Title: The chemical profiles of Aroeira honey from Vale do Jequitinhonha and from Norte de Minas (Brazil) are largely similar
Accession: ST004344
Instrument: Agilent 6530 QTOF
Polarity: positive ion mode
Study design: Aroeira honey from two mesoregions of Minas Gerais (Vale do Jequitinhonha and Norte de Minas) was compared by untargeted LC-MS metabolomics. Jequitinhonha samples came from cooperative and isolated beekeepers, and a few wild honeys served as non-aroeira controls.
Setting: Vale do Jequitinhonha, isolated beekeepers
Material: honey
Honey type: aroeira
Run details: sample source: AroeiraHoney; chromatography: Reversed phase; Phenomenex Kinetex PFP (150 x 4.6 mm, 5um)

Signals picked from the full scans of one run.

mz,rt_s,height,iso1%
146.117,163,3.1e3,-
161.029,163,2.4e3,-
502.155,163,2.0e3,-
152.025,163,1.7e3,-
274.065,163,1.4e3,-
127.074,163,1.3e3,-
263.563,163,1.2e3,-
396.036,163,1.2e3,-
577.107,163,1.1e3,-
885.241,163,1.1e3,-
614.180,163,3.9e3,36
247.041,163,3.5e3,-
307.012,163,3.1e3,-
110.061,163,3.1e3,-
289.002,163,2.4e3,-
581.100,163,1.7e3,-
129.055,163,1.7e3,-
207.028,163,1.2e3,-
743.168,163,1.1e3,-
369.029,163,1.1e3,-
210.969,163,1.0e3,-
300.108,164,4.4e3,-
759.164,164,1.8e3,-
158.082,164,1.5e3,-
252.956,164,1.5e3,-
301.050,164,1.4e3,-
923.215,164,1.1e3,-
589.134,164,1.0e3,-
261.029,164,3.3e3,-
187.018,164,3.1e3,-
382.080,164,2.4e3,-
200.546,164,2.3e3,-
112.076,164,2.1e3,-
137.017,164,1.9e3,-
368.108,164,1.9e3,-
114.998,164,1.8e3,-
441.092,164,1.0e3,-
218.982,164,9.6e2,-
143.019,165,4.2e3,-
234.990,165,4.1e3,-
331.062,165,2.5e3,-
152.023,165,1.8e3,-
435.018,165,1.8e3,-
101.008,165,1.6e3,-
130.993,165,1.4e3,-
275.067,165,1.4e3,-
175.022,165,1.2e3,-
740.162,165,1.1e3,-
364.093,165,1.1e3,-
433.020,165,3.4e3,-
219.018,165,3.4e3,-
277.051,165,2.9e3,-
173.029,165,2.7e3,-
589.126,165,1.6e3,-
921.215,165,1.4e3,-
641.100,165,1.3e3,-
156.021,165,1.1e3,-
393.100,165,1.0e3,-
122.097,166,2.6e3,-
192.044,166,1.8e3,-
182.535,166,1.6e3,-
302.146,166,1.5e3,-
174.044,166,1.2e3,-
117.053,166,1.2e3,-
102.128,166,1.2e3,-
310.141,166,1.1e3,-
106.066,166,4.3e3,-
152.986,166,2.9e3,-
585.114,166,1.7e3,-
417.049,166,1.3e3,-
283.040,166,1.3e3,-
126.056,166,1.1e3,-
124.992,167,2.5e3,-
229.030,167,2.0e3,-
188.970,167,1.3e3,-
103.039,167,1.1e3,-
580.106,167,1.0e3,-
595.077,167,9.9e2,-
129.073,167,9.8e2,-
182.997,167,4.4e3,-
307.062,167,2.5e3,-
295.012,167,2.3e3,-
170.033,167,2.3e3,-
295.063,167,1.9e3,-
243.018,167,1.8e3,-
301.052,167,1.7e3,-
114.999,167,1.3e3,-
273.027,167,1.2e3,-
149.057,167,1.1e3,-
132.103,167,1.1e3,-
185.038,168,2.9e3,-
289.053,168,2.7e3,-
192.048,168,1.6e3,-
128.986,168,1.6e3,-
325.023,168,1.3e3,-
230.103,168,1.2e3,-
111.010,168,1.0e3,-
131.017,168,1.7e3,-
377.103,168,1.5e3,-
186.078,168,1.5e3,-
139.015,168,1.4e3,-
230.100,168,1.2e3,-
144.022,168,1.2e3,-
126.948,169,4.0e3,-
169.008,169,4.0e3,-
215.050,169,4.0e3,-
189.009,169,3.3e3,-
292.139,169,3.1e3,-
296.077,169,3.0e3,32
291.039,169,2.6e3,-
125.021,169,2.3e3,-
325.071,169,1.3e3,-
175.018,169,1.3e3,-
287.072,169,1.2e3,-
309.127,169,1.2e3,-
133.051,169,1.2e3,-
204.979,169,1.2e3,-
349.172,169,1.0e3,-
415.102,169,1.9e3,-
322.120,169,1.9e3,-
149.062,169,1.4e3,-
427.078,169,1.1e3,-
369.079,169,1.0e3,-
206.045,170,3.7e3,-
305.084,170,2.8e3,-
280.130,170,2.0e3,-
129.054,170,1.7e3,-
211.019,170,1.5e3,-
168.960,170,1.4e3,-
351.117,170,1.2e3,-
397.092,170,1.2e3,-
293.071,170,1.1e3,-
101.026,170,1.0e3,-
286.093,170,1.5e3,-
409.128,170,1.3e3,-
368.113,170,1.3e3,-
423.076,170,1.0e3,-
332.142,170,9.9e2,-
257.054,170,9.8e2,-
198.089,171,2.8e3,-
146.024,171,2.5e3,-
559.094,171,2.1e3,-
309.049,171,2.0e3,-
465.067,171,1.9e3,-
249.034,171,1.9e3,-
265.051,171,1.8e3,-
159.024,171,1.7e3,-
215.014,171,1.2e3,-
468.170,171,1.1e3,-
157.048,171,1.1e3,-
296.124,171,3.6e3,-
390.137,171,2.6e3,-
140.987,171,2.4e3,-
280.997,171,1.4e3,-
168.958,171,1.4e3,-
142.995,171,1.3e3,-
411.090,171,1.2e3,-
319.146,171,1.1e3,-
379.032,171,1.0e3,-
217.027,171,1.0e3,-
169.051,171,9.9e2,-
319.101,172,4.4e3,-
380.125,172,4.3e3,-
167.022,172,2.6e3,-
422.164,172,2.1e3,-
241.029,172,1.5e3,-
499.153,172,1.2e3,-
129.007,172,1.1e3,-
137.061,172,1.0e3,-
114.948,172,3.6e3,-
451.031,172,3.1e3,-
541.173,172,2.4e3,-
110.012,172,1.4e3,-
335.132,172,1.2e3,-
254.958,172,1.2e3,-
241.071,172,1.0e3,-
597.110,173,2.9e3,-
189.013,173,1.7e3,-
437.126,173,1.3e3,-
205.030,173,1.3e3,-
495.019,173,1.2e3,-
301.052,173,1.2e3,-
374.165,173,1.2e3,-
319.062,173,1.2e3,-
124.040,173,3.1e3,-
120.057,173,2.4e3,-
277.048,173,1.6e3,-
127.072,173,1.6e3,-
289.052,173,1.5e3,-
302.084,173,1.3e3,-
145.009,174,3.6e3,-
348.099,174,3.0e3,-
511.163,174,2.4e3,-
138.091,174,1.6e3,-
453.031,174,1.4e3,-
479.047,174,1.4e3,-
156.019,174,1.2e3,-
112.995,174,1.2e3,-
204.056,174,4.6e3,-
381.138,174,2.9e3,-
497.057,174,2.7e3,-
142.086,174,1.6e3,-
417.047,174,1.6e3,-
229.029,174,1.5e3,-
126.971,174,1.4e3,-
292.134,174,1.2e3,-
303.121,174,1.0e3,-
287.123,174,1.0e3,-
199.059,174,1.0e3,-
160.098,174,9.8e2,-
272.965,175,2.3e3,-
393.102,175,1.7e3,-
188.092,175,1.3e3,-
171.024,175,1.2e3,-
114.998,175,1.1e3,-
126.055,175,2.8e3,-
245.058,175,1.9e3,-
236.150,175,1.8e3,-
120.055,175,1.6e3,-
277.089,175,1.1e3,-
399.080,175,1.1e3,-
185.006,175,1.0e3,-
111.980,175,1.0e3,-
185.041,176,3.2e3,-
279.039,176,2.6e3,-
332.967,176,1.7e3,-
180.068,176,1.5e3,-
273.107,176,1.4e3,-
143.082,176,1.2e3,-
136.074,176,1.1e3,-
158.118,176,9.6e2,-
301.014,176,1.5e3,-
333.078,176,1.3e3,-
176.968,176,1.0e3,-
437.056,177,2.7e3,-
244.118,177,2.5e3,-
122.097,177,2.1e3,-
288.999,177,1.4e3,-
331.060,177,1.3e3,-
102.997,177,1.2e3,-
183.025,177,1.2e3,-
114.057,177,1.2e3,-
156.958,177,1.2e3,-
223.061,177,1.2e3,-
126.091,178,2.8e3,-
322.149,178,1.6e3,-
281.573,178,1.5e3,-
423.108,178,1.3e3,-
423.062,178,1.2e3,-
130.992,178,1.8e3,-
254.995,178,1.7e3,-
409.132,178,1.6e3,-
399.083,178,1.4e3,-
288.110,178,1.1e3,-
252.957,179,2.0e3,-
247.078,179,1.8e3,-
439.051,179,1.1e3,-
259.081,179,2.2e3,-
126.969,179,1.9e3,-
460.202,179,1.2e3,-
508.167,179,1.2e3,-
114.967,179,1.0e3,-
351.117,179,1.0e3,-
435.016,179,1.0e3,-
167.028,180,1.5e3,-
337.023,180,1.3e3,-
150.076,180,1.2e3,-
459.123,180,1.1e3,-
287.078,180,1.1e3,-
622.256,180,1.3e3,-
317.085,181,4.1e3,-
144.981,181,1.7e3,-
239.016,181,1.4e3,-
294.111,181,1.1e3,-
301.017,181,1.3e3,-
141.959,181,1.0e3,-
392.285,181,9.8e2,-
203.098,182,2.1e3,-
292.140,182,1.6e3,-
180.975,182,1.4e3,-
207.027,182,1.1e3,-
172.097,182,3.1e3,-
316.994,182,2.7e3,-
302.084,182,1.8e3,-
377.107,182,1.3e3,-
124.956,182,1.1e3,-
281.575,182,9.8e2,-
295.010,183,1.2e3,-
142.993,183,9.9e2,-
144.066,183,3.8e3,-
202.107,183,1.6e3,-
441.298,183,1.1e3,-
124.040,184,3.3e3,-
261.095,184,2.7e3,-
258.112,184,1.3e3,-
174.990,184,1.2e3,-
409.124,184,1.1e3,-
348.104,184,9.8e2,-
407.116,185,4.4e3,-
109.944,185,1.6e3,-
128.986,185,1.0e3,-
106.066,185,4.6e3,-
302.142,185,4.1e3,-
122.097,185,2.3e3,-
149.062,185,1.6e3,-
298.115,186,2.8e3,-
393.100,186,2.4e3,21
395.108,186,9.9e2,-
314.087,186,1.7e3,-
174.113,186,1.5e3,-
156.103,186,1.5e3,-
128.107,186,1.3e3,-
332.132,186,1.2e3,-
196.952,186,1.0e3,-
203.102,187,1.4e3,-
109.051,187,1.2e3,-
130.051,187,1.4e3,-
204.087,187,1.2e3,-
167.027,187,1.1e3,-
331.098,187,1.0e3,-
289.090,188,3.0e3,-
282.143,188,1.1e3,-
113.023,188,1.0e3,-
161.066,188,3.0e3,-
391.286,188,2.5e3,-
579.102,188,1.3e3,-
242.063,188,1.2e3,-
160.097,188,1.2e3,-
205.064,188,1.1e3,-
112.958,188,1.1e3,-
441.801,188,1.1e3,-
254.995,189,1.9e3,-
249.047,189,1.8e3,-
114.092,189,1.5e3,-
349.072,189,1.1e3,-
286.090,190,1.1e3,-
236.150,190,4.3e3,-
198.113,190,2.1e3,-
116.930,191,1.4e3,-
305.127,191,1.3e3,-
159.021,191,1.0e3,-
259.038,191,1.0e3,-
142.945,191,9.8e2,-
124.040,192,3.1e3,-
152.985,192,2.0e3,-
241.945,192,1.8e3,-
155.017,192,1.6e3,-
383.081,192,1.0e3,-
273.106,192,1.0e3,-
427.075,192,1.4e3,-
394.172,192,1.2e3,-
349.071,192,9.7e2,-
239.017,193,1.3e3,-
298.104,193,9.7e2,-
246.134,193,1.8e3,-
146.082,193,1.6e3,-
259.084,193,1.0e3,-
162.075,194,2.2e3,-
174.968,194,2.0e3,-
185.042,194,1.7e3,-
137.963,194,1.0e3,-
244.942,195,2.1e3,-
114.066,195,1.4e3,-
156.103,195,9.8e2,-
122.096,195,2.5e3,-
122.966,195,2.2e3,-
125.928,195,1.3e3,-
279.160,195,1.3e3,-
414.271,196,2.1e3,-
315.158,196,1.6e3,-
109.944,196,1.5e3,-
441.301,196,1.1e3,36
189.013,196,1.1e3,-
109.102,196,1.0e3,-
297.241,196,2.0e3,-
149.061,196,1.9e3,-
329.171,196,1.6e3,-
128.986,196,1.4e3,-
179.071,196,1.1e3,-
255.268,196,1.0e3,-
440.174,197,1.1e3,-
241.025,197,1.1e3,-
141.005,197,1.0e3,-
261.095,198,3.5e3,-
259.080,198,2.7e3,-
219.018,198,1.6e3,-
169.007,198,1.4e3,-
259.042,198,1.1e3,-
464.373,199,2.4e3,-
142.086,199,1.3e3,-
321.115,199,1.1e3,-
217.068,200,3.0e3,-
274.139,200,1.2e3,-
232.133,200,2.6e3,-
142.992,201,1.3e3,-
145.008,201,1.2e3,-
167.031,201,1.1e3,-
146.079,201,1.0e3,-
424.182,201,2.3e3,-
113.034,201,2.2e3,-
